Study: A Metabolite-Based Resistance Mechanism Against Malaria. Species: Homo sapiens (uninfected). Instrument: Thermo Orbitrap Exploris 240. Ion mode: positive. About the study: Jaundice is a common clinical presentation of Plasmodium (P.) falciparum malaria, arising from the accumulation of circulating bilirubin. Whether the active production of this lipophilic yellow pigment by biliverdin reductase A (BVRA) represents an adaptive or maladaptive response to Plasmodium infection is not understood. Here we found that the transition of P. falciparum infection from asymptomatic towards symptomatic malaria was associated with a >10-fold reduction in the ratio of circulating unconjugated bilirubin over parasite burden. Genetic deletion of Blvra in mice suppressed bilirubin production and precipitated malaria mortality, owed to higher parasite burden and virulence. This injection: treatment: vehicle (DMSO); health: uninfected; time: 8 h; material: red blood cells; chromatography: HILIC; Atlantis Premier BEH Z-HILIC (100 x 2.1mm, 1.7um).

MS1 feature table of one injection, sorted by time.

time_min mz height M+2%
17.25 838.6077 5.3e4 -
17.26 890.9414 2.9e5 -
17.26 845.6623 8.2e4 -
17.26 841.7778 7.9e4 -
17.26 798.9994 7.8e4 -
17.26 896.4447 7.3e4 -
17.26 841.8891 7.0e4 -
17.26 863.0598 7.0e4 -
17.26 846.7743 6.6e4 -
17.26 892.9393 6.4e4 -
17.26 798.1049 6.3e4 -
17.26 125.0707 6.3e4 -
17.26 844.3862 5.9e4 -
17.26 114.0548 4.9e4 -
17.26 839.5530 4.3e4 -
17.28 857.8691 1.8e5 -
17.28 759.1011 1.1e5 -
17.28 832.5567 9.3e4 -
17.28 192.9759 9.1e4 -
17.28 857.9696 8.5e4 -
17.28 800.0497 8.4e4 -
17.28 800.3668 8.4e4 -
17.28 799.7369 8.3e4 -
17.28 888.1745 7.1e4 -
17.28 194.9747 6.5e4 -
17.28 723.4796 6.1e4 -
17.28 840.6619 6.0e4 -
17.28 896.8191 5.3e4 -
17.28 891.8235 5.0e4 -
17.28 882.3534 4.9e4 -
17.28 800.4732 4.9e4 -
17.28 143.9587 4.8e4 -
17.28 796.4742 4.6e4 -
17.28 759.8020 4.5e4 -
17.29 194.1173 3.5e5 -
17.29 843.4442 1.8e5 -
17.29 190.9791 1.5e5 -
17.29 759.1511 1.4e5 -
17.29 799.6331 1.4e5 -
17.29 723.2402 1.2e5 -
17.29 721.2885 8.6e4 -
17.29 843.2754 6.9e4 -
17.29 723.4311 6.9e4 -
17.29 840.9433 6.7e4 -
17.29 838.7201 5.9e4 -
17.29 845.4968 4.8e4 -
17.31 857.6690 3.2e5 -
17.31 841.7234 1.6e5 -
17.31 896.2139 1.2e5 -
17.31 890.4100 1.1e5 -
17.31 842.4995 1.0e5 -
17.31 758.5009 7.4e4 -
17.31 846.8305 7.2e4 -
17.31 832.1274 5.7e4 -
17.31 896.9984 5.7e4 -
17.31 849.2746 5.3e4 -
17.32 757.1010 1.4e5 -
17.32 844.6644 9.2e4 -
17.32 846.0639 8.4e4 -
17.32 844.2757 7.5e4 -
17.32 794.6293 7.2e4 -
17.32 374.3009 6.6e4 -
17.32 839.4426 6.3e4 -
17.32 843.1656 6.2e4 -
17.32 840.3321 5.9e4 -
17.32 721.1444 5.2e4 -
17.34 800.3138 8.1e4 -
17.34 892.1767 7.1e4 -
17.34 844.8872 6.6e4 -
17.34 894.1725 6.0e4 -
17.34 847.0525 5.9e4 -
17.36 896.1373 8.3e4 -
17.36 846.1078 8.0e4 -
17.36 832.3433 7.9e4 -
17.36 844.2170 6.7e4 -
17.36 845.1650 4.5e4 -
17.36 894.4090 4.4e4 -
17.37 797.5269 6.3e4 -
17.37 802.5253 5.7e4 -
17.39 149.9525 5.8e4 -
17.39 832.4137 5.3e4 -
17.39 844.4978 4.8e4 -
17.42 182.9848 9.1e4 -
17.45 143.1541 8.6e4 -
17.45 156.1493 6.1e4 -
17.45 117.1385 5.2e4 -
17.48 74.0975 2.0e5 -
17.48 116.1068 1.1e5 -
17.48 210.1962 4.8e4 -
17.53 113.1071 4.5e5 -
17.54 157.1333 1.1e5 -
17.56 115.1228 4.7e5 -
17.59 182.1649 9.6e4 -
17.59 144.1381 5.1e4 -
17.63 130.1588 3.3e5 -
17.63 194.1173 2.9e5 -
17.65 90.0548 1.8e5 -
17.65 75.0933 5.0e4 -
17.68 113.1072 4.1e5 -
17.71 115.1228 4.6e5 -
